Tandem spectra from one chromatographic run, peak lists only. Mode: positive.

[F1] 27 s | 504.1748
(85.0292,3)
(105.0014,4)
(116.0502,5)
(127.0389,10)
(145.0318,100)
(146.0360,5)
(147.0473,56)
(162.0585,41)
(163.0591,6)
(164.0522,4)
(164.0749,7)
(199.0419,14)
(272.0662,4)
(415.1886,4)

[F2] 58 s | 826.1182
(146.0584,1)
(188.0708,24)
(189.0732,4)
(205.0973,13)
(206.1008,2)
(261.1443,7)
(540.0023,2)
(622.0291,100)
(623.0317,15)
(624.0394,3)

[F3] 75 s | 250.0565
(58.9988,8)
(69.0709,100)
(70.0754,11)
(76.0224,7)
(86.9911,5)
(101.0433,6)
(105.0013,8)
(112.1090,5)
(122.0272,13)
(129.0373,28)
(158.1178,6)
(170.0635,5)

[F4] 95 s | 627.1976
(166.0887,6)
(222.0453,8)
(240.0531,9)
(295.1273,6)
(333.0747,10)
(351.0867,100)
(352.0885,14)
(369.0989,23)
(462.1207,5)
(498.1576,9)
(542.0156,5)
(624.0335,41)
(625.0338,8)
(627.2013,14)

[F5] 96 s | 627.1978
(166.0852,10)
(222.0427,13)
(240.0519,13)
(295.1296,9)
(333.0781,17)
(351.0844,100)
(352.0884,24)
(353.0951,6)
(369.0994,19)
(498.1482,8)
(542.0164,13)
(554.1118,7)
(624.0332,85)
(625.0342,14)

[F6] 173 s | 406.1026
(85.0291,5)
(119.0487,7)
(147.0422,13)
(175.0379,35)
(176.0441,5)
(185.0430,4)
(192.0402,5)
(207.0650,100)
(208.0695,17)
(219.0172,6)
(225.0762,14)
(237.0249,5)
(247.0572,4)
(317.0533,10)

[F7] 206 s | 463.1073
(111.9949,8)
(113.0027,6)
(131.0487,1)
(153.0343,65)
(154.0417,10)
(155.0273,3)
(171.0445,2)
(243.0476,100)
(244.0487,12)
(245.0444,9)
(261.0604,2)
(303.0496,11)
(377.0080,1)

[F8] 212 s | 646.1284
(127.0380,9)
(145.0484,10)
(303.0495,56)
(304.0535,9)
(325.0295,14)
(377.0168,24)
(395.0281,27)
(403.0474,11)
(465.1031,15)
(487.0838,100)
(488.0867,16)
(503.0501,29)
(521.0620,35)
(522.0629,9)

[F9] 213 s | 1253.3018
(127.0385,1)
(145.0501,3)
(303.0496,51)
(304.0521,8)
(305.0561,2)
(449.1120,2)
(465.1027,100)
(466.1063,23)
(467.1092,5)
(627.1553,4)
(628.1596,2)
(633.1395,1)
(649.1393,2)

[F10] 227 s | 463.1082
(111.9948,5)
(113.0025,4)
(131.0530,1)
(153.0343,64)
(154.0402,8)
(155.0311,2)
(171.0445,2)
(243.0480,100)
(244.0511,11)
(245.0451,8)
(303.0502,14)
(304.0527,1)

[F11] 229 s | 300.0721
(137.0217,32)
(140.0526,100)
(153.0199,74)
(171.0177,38)
(172.0227,30)
(201.0541,21)
(211.0858,17)
(229.0503,65)
(257.0419,34)
(285.0383,27)

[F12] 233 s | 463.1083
(111.9946,5)
(113.0028,6)
(153.0345,60)
(154.0404,9)
(155.0307,3)
(171.0475,2)
(243.0484,100)
(244.0519,9)
(245.0463,9)
(303.0507,12)
(304.0537,1)

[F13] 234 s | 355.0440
(130.0511,21)
(135.1164,74)
(136.1232,13)
(136.9521,13)
(144.0642,15)
(151.9792,11)
(152.9912,14)
(154.0517,14)
(188.0554,18)
(194.0795,9)
(217.0805,9)
(254.1016,67)
(255.1039,10)
(310.1655,100)

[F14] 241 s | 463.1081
(111.9953,5)
(113.0036,5)
(153.0345,60)
(154.0402,9)
(155.0312,2)
(171.0439,2)
(243.0482,100)
(244.0512,11)
(245.0466,8)
(303.0502,13)
(304.0526,2)

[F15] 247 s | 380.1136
(72.0833,5)
(89.0590,4)
(104.9844,2)
(110.0722,7)
(133.0876,4)
(156.0773,13)
(156.1377,49)
(157.1431,5)
(183.1488,100)
(184.1497,6)
(277.0977,4)

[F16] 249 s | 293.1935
(72.0827,33)
(138.1303,9)
(153.0630,8)
(193.1227,10)
(202.1267,11)
(207.0876,14)
(211.1272,8)
(212.0956,35)
(230.1050,79)
(231.1067,13)
(239.1079,7)
(248.1171,100)
(249.1205,16)
(257.1165,13)

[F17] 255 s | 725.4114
(167.1052,9)
(251.1781,33)
(252.1826,12)
(269.1886,100)
(270.1924,24)
(271.2094,6)
(287.2025,37)
(299.2377,8)
(395.2966,10)
(413.3019,9)
(419.2424,28)
(420.2465,7)
(563.3561,17)
(725.4139,21)

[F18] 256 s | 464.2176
(126.0230,3)
(127.0343,4)
(167.0631,4)
(185.0985,12)
(226.1360,14)
(237.0498,5)
(268.0929,2)
(282.1058,4)
(287.2056,2)
(303.0498,100)
(304.0538,13)
(305.0559,3)
(420.1293,8)
(422.1308,5)

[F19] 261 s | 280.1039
(88.0400,100)
(89.0326,5)
(119.0488,11)
(121.0661,11)
(147.0451,12)

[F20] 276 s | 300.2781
(88.0406,11)
(113.0433,9)
(137.0228,10)
(139.0455,30)
(140.1444,19)
(143.0024,8)
(153.0190,17)
(165.0195,7)
(172.0240,100)
(201.0580,12)
(229.0498,30)
(235.1654,11)
(257.0490,10)
(285.0383,7)

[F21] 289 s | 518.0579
(104.9819,11)
(115.0576,12)
(116.0533,13)
(130.0494,11)
(136.9545,100)
(138.9493,14)
(147.0294,70)
(202.0535,18)
(210.9739,33)
(217.0638,11)
(219.0802,15)
(242.9453,22)
(249.0361,22)
(314.9940,9)

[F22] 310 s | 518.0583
(116.0540,34)
(126.0550,26)
(130.0499,16)
(170.0813,18)
(173.0929,79)
(201.0853,45)
(202.0513,52)
(219.0797,100)
(247.1100,21)
(257.1001,15)
(274.1027,15)
(275.1104,73)
(348.1208,23)
(413.0703,19)

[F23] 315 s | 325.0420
(101.0414,18)
(104.9821,16)
(111.0275,8)
(112.0345,15)
(113.0419,100)
(114.0487,12)
(115.0225,11)
(129.0372,17)
(130.0452,20)
(131.0512,9)
(133.0114,8)
(142.9985,22)
(146.0209,8)
(161.0095,10)

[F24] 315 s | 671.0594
(111.9950,7)
(185.0071,99)
(186.0139,6)
(203.0172,18)
(257.0079,37)
(258.0172,13)
(347.0230,100)
(348.0257,17)
(349.0186,12)
(622.0244,5)
(623.0396,10)

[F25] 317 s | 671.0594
(111.9957,11)
(185.0075,97)
(186.0136,7)
(187.0059,6)
(203.0164,17)
(257.0114,14)
(258.0220,5)
(347.0253,100)
(348.0301,6)
(349.0205,20)
(350.0274,7)

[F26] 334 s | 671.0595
(111.9957,9)
(169.0312,3)
(185.0063,100)
(186.0074,5)
(187.0031,3)
(203.0165,19)
(218.9909,3)
(257.0108,30)
(258.0175,9)
(259.0099,6)
(275.0226,3)
(347.0243,81)
(348.0267,8)
(349.0221,16)

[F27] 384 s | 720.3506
(264.2676,2)
(282.2794,12)
(283.2800,4)
(300.2885,19)
(301.2944,6)
(318.2334,2)
(318.3014,100)
(319.3033,20)
(320.3059,3)
(330.3059,1)
(402.2512,1)

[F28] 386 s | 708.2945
(282.2811,12)
(300.2894,24)
(318.3008,100)
(319.3039,20)
(320.3087,5)
(412.9760,5)

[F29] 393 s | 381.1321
(113.0416,12)
(381.1324,100)

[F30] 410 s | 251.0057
(79.0554,4)
(99.0280,25)
(111.0277,10)
(112.0331,8)
(113.0427,100)
(114.0494,24)
(115.0362,4)
(144.0076,5)
(145.0145,7)

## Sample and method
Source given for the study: food metagenome
Mass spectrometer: maXis
Material: onion
Method: dilution 1x
Dataset: GFOP - subsets - Qemistree
